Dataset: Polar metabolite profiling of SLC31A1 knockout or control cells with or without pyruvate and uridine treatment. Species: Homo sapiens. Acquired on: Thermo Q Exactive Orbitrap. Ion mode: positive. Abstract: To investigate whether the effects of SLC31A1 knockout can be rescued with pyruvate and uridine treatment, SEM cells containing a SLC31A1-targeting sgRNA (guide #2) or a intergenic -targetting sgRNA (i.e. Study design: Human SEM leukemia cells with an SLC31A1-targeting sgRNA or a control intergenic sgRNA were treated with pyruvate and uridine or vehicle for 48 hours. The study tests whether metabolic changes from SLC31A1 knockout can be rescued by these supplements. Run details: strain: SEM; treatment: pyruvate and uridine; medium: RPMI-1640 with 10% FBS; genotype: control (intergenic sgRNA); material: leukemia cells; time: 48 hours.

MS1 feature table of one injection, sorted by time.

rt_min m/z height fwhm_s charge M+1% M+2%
0.99 182.190 1.1e5 59 - - -
1.46 884.537 1.4e5 8 - - -
1.49 577.516 1.7e5 9 1 55 -
1.49 909.541 1.7e5 9 - - -
1.49 885.541 1.5e5 11 - - -
1.49 886.549 1.4e5 11 - - -
1.49 385.272 1.2e5 12 - - -
1.49 336.325 1.0e5 25 - - -
1.49 339.288 9.0e4 9 - - -
1.49 810.522 5.5e4 8 - - -
1.49 862.549 4.7e4 6 - - -
1.49 860.532 4.6e4 6 - - -
1.51 762.520 4.1e5 9 1 40 59
1.51 663.450 4.0e5 10 1 63 -
1.51 814.554 3.7e5 9 1 40 29
1.51 918.366 2.9e5 7 1 63 -
1.51 625.514 2.1e5 7 1 37 -
1.51 603.533 2.0e5 7 - - -
1.51 721.501 1.9e5 7 - - -
1.51 943.411 1.8e5 8 - - -
1.51 886.394 1.7e5 6 - - -
1.51 876.552 1.5e5 7 1 87 -
1.51 605.549 1.4e5 9 1 36 -
1.51 100.509 1.3e5 7 - - -
1.51 932.618 1.3e5 12 1 47 -
1.51 928.587 8.4e4 8 - - -
1.51 688.260 7.3e4 9 - - -
1.51 684.549 6.7e4 10 - - -
1.54 748.516 4.1e5 10 1 54 -
1.54 776.548 3.6e5 12 1 46 -
1.54 880.583 3.3e5 9 1 57 -
1.54 882.596 2.7e5 13 1 46 -
1.54 676.296 2.5e5 7 - - -
1.54 722.505 2.5e5 13 1 30 -
1.54 520.508 2.4e5 7 - - -
1.54 884.607 2.3e5 16 1 43 -
1.54 684.196 2.1e5 12 1 59 -
1.54 691.307 2.0e5 10 - - -
1.54 930.603 1.8e5 9 1 49 -
1.54 869.365 1.6e5 6 1 56 -
1.54 536.504 1.5e5 7 - - -
1.54 84.506 1.5e5 16 - - -
1.54 695.352 1.5e5 9 - - -
1.54 878.563 1.5e5 13 1 52 -
1.54 610.179 1.4e5 6 - - -
1.54 901.339 1.3e5 6 1 61 -
1.54 637.301 1.2e5 4 - - -
1.54 774.535 1.2e5 21 - - -
1.54 81.504 1.2e5 13 - - -
1.54 628.190 9.6e4 10 - - -
1.54 554.172 9.5e4 12 - - -
1.54 705.286 9.5e4 7 - - -
1.54 693.322 8.2e4 7 - - -
1.54 864.567 6.0e4 18 - - -
1.56 778.566 3.4e5 37 1 57 -
1.56 742.533 2.5e5 15 - - -
1.56 738.538 1.4e5 22 - - -
1.56 658.288 1.3e5 9 - - -
1.56 818.563 1.1e5 7 - - -
1.56 702.534 1.0e5 9 - - -
1.56 89.617 9.8e4 7 - - -
1.56 85.170 7.7e4 9 - - -
1.56 80.502 7.6e4 6 - - -
1.56 85.505 7.4e4 30 - - -
1.56 223.063 5.2e4 6 - - -
1.58 740.518 4.0e5 18 1 48 -
1.58 818.599 3.9e5 18 1 62 -
1.58 312.325 3.4e5 13 - - -
1.58 804.547 2.9e5 12 1 56 -
1.58 822.594 2.8e5 18 - - -
1.58 84.396 2.1e5 7 - - -
1.58 466.173 2.0e5 9 - - -
1.58 820.579 1.8e5 19 1 49 -
1.58 190.050 1.8e5 21 - - -
1.58 556.438 1.4e5 19 - - -
1.58 92.508 1.3e5 12 - - -
1.58 354.335 8.0e4 9 - - -
1.58 89.729 7.8e4 7 - - -
1.58 93.068 7.0e4 12 - - -
1.61 780.582 3.7e5 50 - - -
1.61 89.953 2.3e5 15 - - -
1.61 87.062 1.7e5 9 - - -
1.61 728.517 1.7e5 10 - - -
1.61 352.320 1.7e5 13 - - -
1.61 92.732 1.6e5 16 - - -
1.61 392.253 1.4e5 10 - - -
1.61 502.040 1.4e5 10 - - -
1.61 89.618 1.3e5 9 - - -
1.61 78.503 1.3e5 9 - - -
1.61 313.329 1.2e5 7 - - -
1.61 255.122 1.2e5 10 - - -
1.61 783.597 1.2e5 22 - - -
1.61 415.210 1.2e5 7 - - -
1.61 369.350 1.1e5 16 - - -
1.61 78.173 1.0e5 22 - - -
1.61 765.517 1.0e5 12 - - -
1.61 449.147 9.9e4 7 - - -
1.61 81.170 9.7e4 10 - - -
1.61 758.213 8.6e4 12 - - -
1.61 764.551 8.6e4 21 - - -
1.61 338.341 7.2e4 12 - - -
1.63 754.528 3.4e5 16 1 57 -
1.63 86.951 3.3e5 15 - - -
1.63 81.505 3.1e5 15 - - -
1.63 742.570 2.9e5 13 1 50 -
1.63 690.535 2.7e5 13 1 55 -
1.63 90.177 2.6e5 18 - - -
1.63 87.175 2.3e5 19 - - -
1.63 716.517 2.3e5 16 1 54 -
1.63 329.004 2.3e5 12 - - -
1.63 327.007 2.2e5 15 - - -
1.63 308.279 2.1e5 22 - - -
1.63 368.262 2.0e5 12 - - -
1.63 87.734 1.9e5 9 - - -
1.63 84.731 1.7e5 25 - - -
1.63 457.303 1.5e5 21 - - -
1.63 743.537 1.4e5 18 - - -
1.63 305.268 1.4e5 10 - - -
1.63 88.288 1.3e5 18 - - -
1.63 678.464 1.3e5 12 - - -
1.63 90.290 1.3e5 18 - - -
1.63 81.618 1.3e5 28 - - -
1.63 291.252 1.3e5 21 - - -
1.63 343.186 1.3e5 7 - - -
1.63 826.625 1.3e5 24 - - -
1.63 92.956 1.3e5 18 - - -
1.63 322.294 1.2e5 15 - - -
1.63 90.064 1.2e5 28 - - -
1.63 89.840 1.2e5 16 - - -
1.63 237.112 1.1e5 24 - - -
1.63 88.512 1.0e5 27 - - -
1.63 778.530 9.8e4 16 - - -
1.63 79.840 9.7e4 22 - - -
1.63 313.320 9.1e4 12 - - -
1.63 85.842 9.0e4 19 - - -
1.63 92.844 8.7e4 16 - - -
1.63 846.591 8.2e4 13 - - -
1.63 77.038 7.6e4 28 - - -
1.63 159.065 7.6e4 19 - - -
1.63 82.727 7.5e4 9 - - -
1.63 682.556 7.4e4 10 - - -
1.63 90.401 7.0e4 13 - - -
1.63 208.169 6.2e4 18 - - -
1.63 848.605 6.1e4 10 - - -
1.66 87.623 4.0e5 24 - - -
1.66 105.033 3.9e5 12 - - -
1.66 798.592 3.7e5 25 1 66 -
1.66 530.287 3.7e5 9 1 38 -
1.66 87.397 3.1e5 22 - - -
1.66 824.610 3.0e5 18 1 48 -
1.66 678.499 2.6e5 13 1 39 -
1.66 275.112 2.3e5 12 - - -
1.66 84.396 2.3e5 12 - - -
1.66 721.587 2.3e5 47 - - -
1.66 84.618 2.3e5 22 - - -
1.66 294.226 2.2e5 12 - - -
1.66 387.192 2.1e5 13 - - -
1.66 864.636 2.1e5 24 1 51 -
1.66 293.195 2.1e5 15 - - -
1.66 81.392 1.9e5 16 - - -
1.66 470.067 1.8e5 22 - - -
1.66 277.200 1.8e5 12 - - -
1.66 184.069 1.8e5 19 - - -
1.66 87.509 1.7e5 24 - - -
1.66 209.117 1.6e5 15 - - -
1.66 78.503 1.6e5 13 - - -
1.66 776.574 1.5e5 7 - - -
1.66 354.247 1.5e5 10 - - -
1.66 650.436 1.5e5 13 - - -
1.66 84.283 1.4e5 18 - - -
1.66 373.174 1.4e5 10 - - -
1.66 401.205 1.4e5 18 - - -
1.66 468.388 1.3e5 15 - - -
1.66 676.447 1.3e5 10 - - -
1.66 512.415 1.3e5 13 - - -
1.66 243.183 1.2e5 16 - - -
1.66 82.955 1.1e5 40 - - -
1.66 844.645 1.1e5 7 - - -
1.66 424.362 1.1e5 24 - - -
1.66 688.516 1.1e5 15 - - -
1.66 86.950 1.0e5 16 - - -
1.66 449.348 1.0e5 19 - - -
1.66 277.237 1.0e5 7 - - -
1.66 432.236 9.9e4 16 - - -
1.66 600.467 9.8e4 16 - - -
1.66 886.622 9.8e4 19 - - -
1.66 336.310 9.2e4 9 - - -
1.66 90.176 8.0e4 13 - - -
1.66 83.617 7.8e4 38 - - -
1.66 424.026 7.8e4 28 - - -
1.66 78.614 6.7e4 9 - - -
1.66 190.145 6.1e4 21 - - -
1.68 264.159 2.9e5 15 - - -
1.68 384.294 2.1e5 10 - - -
1.68 310.221 1.8e5 15 - - -
1.68 279.179 1.8e5 12 - - -
1.68 823.599 1.4e5 15 - - -
1.68 345.273 1.3e5 9 - - -
1.68 82.951 1.2e5 28 - - -
1.68 692.516 1.1e5 18 - - -
1.68 433.329 1.1e5 34 - - -
1.68 664.525 1.1e5 18 - - -
1.68 740.552 9.2e4 22 - - -
1.68 888.639 8.5e4 12 - - -
1.71 239.128 2.7e5 10 - - -
1.71 689.552 2.6e5 13 - - -
1.71 209.153 1.7e5 50 - - -
1.71 78.285 1.5e5 16 - - -
1.71 866.653 1.1e5 24 - - -
1.71 296.206 1.1e5 12 - - -
1.71 269.138 9.9e4 15 - - -
1.71 436.317 9.7e4 16 - - -
1.71 281.139 7.4e4 34 - - -
1.71 155.107 7.1e4 12 - - -
1.73 78.174 3.8e5 16 - - -
1.73 358.367 2.1e5 16 - - -
1.73 101.060 1.7e5 13 - - -
1.73 764.591 1.7e5 37 - - -
1.73 192.138 1.6e5 36 - - -
1.73 326.252 1.2e5 30 - - -
1.76 748.607 3.5e5 59 - - -
1.76 731.601 2.6e5 34 - - -
1.76 87.734 2.1e5 12 - - -
1.76 717.586 1.5e5 21 - - -
1.76 482.323 1.4e5 13 - - -
1.76 125.000 1.4e5 22 - - -
1.76 312.237 1.1e5 7 - - -
1.76 330.336 1.0e5 10 - - -
1.76 508.375 9.7e4 10 - - -
1.76 90.514 5.9e4 25 - - -
1.76 241.154 5.0e4 13 - - -
1.78 296.130 3.6e5 45 - - -
1.78 522.355 3.6e5 10 1 33 -
1.78 295.210 2.4e5 31 - - -
1.78 841.640 1.5e5 50 - - -
1.78 207.159 1.4e5 34 - - -
1.78 517.331 7.5e4 6 - - -
1.78 728.553 7.3e4 31 - - -
1.78 255.159 6.8e4 30 - - -
1.78 139.075 5.3e4 9 - - -
1.81 791.618 2.5e5 53 - - -
1.81 799.632 2.1e5 50 1 38 -
1.81 824.646 1.7e5 55 1 63 -
1.81 510.391 1.3e5 10 - - -
1.81 608.388 9.4e4 22 - - -
1.81 907.602 8.4e4 18 - - -
1.81 399.357 7.7e4 9 - - -
1.83 564.356 1.3e5 9 - - -
1.83 371.325 9.4e4 12 - - -
1.85 781.586 1.9e5 50 - - -
1.85 167.106 8.3e4 49 - - -
1.85 420.317 5.9e4 22 - - -
1.88 754.561 2.7e5 52 - - -
1.88 476.305 2.0e5 10 - - -
1.88 520.332 1.9e5 10 - - -
1.88 802.622 1.4e5 58 - - -
1.88 722.591 5.6e4 12 - - -
1.88 193.122 5.1e4 12 - - -
1.90 501.114 1.4e5 37 - - -
1.90 730.569 1.3e5 55 - - -
1.90 415.210 7.1e4 13 - - -
1.90 211.133 4.8e4 16 - - -
1.93 345.273 7.4e4 13 - - -
1.93 270.103 7.4e4 9 - - -
1.93 277.237 6.4e4 13 - - -
1.95 87.734 1.9e5 39 - - -
1.95 487.099 1.3e5 25 - - -
1.95 702.534 1.1e5 43 - - -
1.95 755.567 1.1e5 50 - - -
1.95 306.125 8.9e4 24 - - -
1.95 785.645 7.8e4 45 - - -
1.95 91.054 7.6e4 27 - - -
1.95 256.227 6.7e4 15 - - -
1.95 292.110 6.3e4 12 - - -
1.95 153.091 6.0e4 45 - - -
1.95 479.093 5.0e4 10 - - -
1.98 193.159 1.1e5 52 - - -
1.98 254.211 9.7e4 25 - - -
1.98 330.053 8.3e4 52 - - -
1.98 88.112 4.7e4 15 - - -
2.00 352.131 2.0e5 46 - - -
2.00 356.013 1.7e5 19 - - -
2.00 378.986 1.5e5 19 - - -
2.00 123.080 1.2e5 55 - - -
2.00 285.094 8.7e4 106 - - -
2.00 312.114 8.6e4 30 - - -
2.00 114.037 7.9e4 36 - - -
2.00 225.196 7.5e4 25 - - -
2.00 731.572 6.9e4 31 - - -
2.00 892.672 6.5e4 13 - - -
2.00 171.185 5.8e4 19 - - -
2.00 381.166 5.3e4 10 - - -
2.00 294.116 5.2e4 24 - - -
2.03 214.180 1.8e5 63 - - -
2.03 817.644 1.0e5 55 - - -
2.03 286.248 9.6e4 9 - - -
2.03 648.625 9.4e4 42 - - -
2.03 161.165 6.2e4 34 - - -
2.03 242.175 5.9e4 19 - - -
2.03 172.116 5.8e4 9 - - -
2.03 517.330 5.7e4 9 - - -
2.03 258.206 5.6e4 9 - - -
2.05 393.158 2.2e5 46 - - -
2.05 250.063 1.8e5 19 - - -
2.05 163.133 1.3e5 34 - - -
2.05 403.123 7.7e4 40 - - -
2.05 182.165 5.6e4 19 - - -
2.08 473.082 1.6e5 19 - - -
2.08 241.170 9.3e4 25 - - -
2.08 137.096 7.0e4 13 - - -
2.10 237.169 2.4e5 21 - - -
2.10 309.126 2.3e5 19 - - -
2.10 357.087 2.2e5 40 1 21 -
2.10 198.185 2.2e5 22 - - -
2.10 211.169 1.3e5 59 - - -
2.10 208.169 1.1e5 27 - - -
2.10 450.320 9.0e4 33 - - -
2.10 307.110 5.6e4 10 - - -
2.13 432.278 2.5e5 27 - - -
2.13 380.035 2.3e5 27 - - -
2.13 380.163 1.9e5 33 - - -
2.13 180.175 1.5e5 22 - - -
2.13 302.243 1.3e5 25 - - -
2.13 749.613 1.1e5 61 - - -
2.13 162.038 1.0e5 37 - - -
2.13 181.159 7.4e4 28 - - -
2.13 252.060 6.4e4 12 - - -
2.13 265.164 5.9e4 15 - - -
2.13 191.143 5.9e4 18 - - -
2.15 236.047 2.0e5 16 - - -
2.15 216.196 1.2e5 34 - - -
2.15 517.121 9.1e4 39 - - -
2.15 972.726 8.7e4 42 - - -
2.15 163.148 8.7e4 34 - - -
2.15 373.060 8.2e4 18 - - -
2.15 270.170 7.4e4 16 - - -
2.15 432.309 7.1e4 18 - - -
2.15 290.268 6.8e4 25 - - -
2.15 155.107 6.7e4 49 - - -
2.15 136.112 5.8e4 16 - - -
2.15 223.117 4.9e4 12 - - -
2.15 227.164 4.8e4 15 - - -
2.18 193.143 3.0e5 15 - - -
2.18 230.175 2.5e5 16 - - -
2.18 343.294 2.2e5 28 - - -
2.18 231.124 9.0e4 30 - - -
2.18 518.005 7.1e4 6 - - -
2.18 414.299 6.9e4 9 - - -
2.18 803.628 6.2e4 24 - - -
2.18 758.592 6.1e4 15 - - -
2.18 320.069 5.8e4 7 - - -
2.20 344.226 3.4e5 19 - - -
2.20 388.253 2.6e5 28 1 18 -
2.20 427.094 2.1e5 16 - - -
2.20 206.092 1.2e5 19 - - -
2.20 223.154 9.3e4 21 - - -
2.20 164.074 8.3e4 10 - - -
2.20 210.170 8.2e4 21 - - -
2.20 468.973 7.7e4 25 - - -
2.20 776.637 7.2e4 40 - - -
2.20 281.195 4.4e4 7 - - -
2.23 166.050 1.6e5 10 - - -
2.23 252.098 1.4e5 21 - - -
2.23 516.008 1.4e5 13 - - -
2.23 451.062 1.2e5 19 - - -
2.23 193.061 1.0e5 48 - - -
2.23 183.102 9.1e4 46 - - -
2.23 327.200 8.2e4 9 - - -
2.23 240.143 7.6e4 88 - - -
2.23 193.134 6.4e4 45 - - -
2.23 186.149 5.7e4 15 - - -
2.25 300.201 3.8e5 16 - - -
2.25 122.096 2.6e5 64 - - -
2.25 283.174 2.3e5 16 - - -
2.25 180.102 2.1e5 33 - - -
2.25 156.138 7.9e4 64 - - -
2.25 258.170 7.6e4 24 - - -
2.25 181.086 4.9e4 24 - - -
2.28 816.638 2.6e5 62 - - -
2.28 338.097 2.3e5 22 - - -
2.28 811.662 1.7e5 54 - - -
2.28 322.102 1.6e5 51 - - -
2.28 842.652 1.6e5 57 1 56 -
2.28 220.071 1.3e5 24 - - -
2.28 432.084 1.2e5 13 - - -
2.28 313.966 9.8e4 13 - - -
2.28 400.242 9.2e4 36 - - -
2.28 248.103 8.6e4 45 - - -
2.28 484.035 8.5e4 7 - - -
2.28 302.195 8.3e4 12 - - -
2.28 200.164 8.1e4 101 - - -
2.28 156.081 7.6e4 24 - - -
2.28 232.108 7.5e4 60 - - -
2.28 219.113 7.5e4 27 - - -
2.28 136.076 7.2e4 19 - - -
2.28 251.175 7.1e4 10 - - -
2.28 260.103 7.0e4 21 - - -
2.28 436.046 6.5e4 6 - - -
2.28 209.138 5.9e4 12 - - -
2.28 220.108 5.7e4 15 - - -
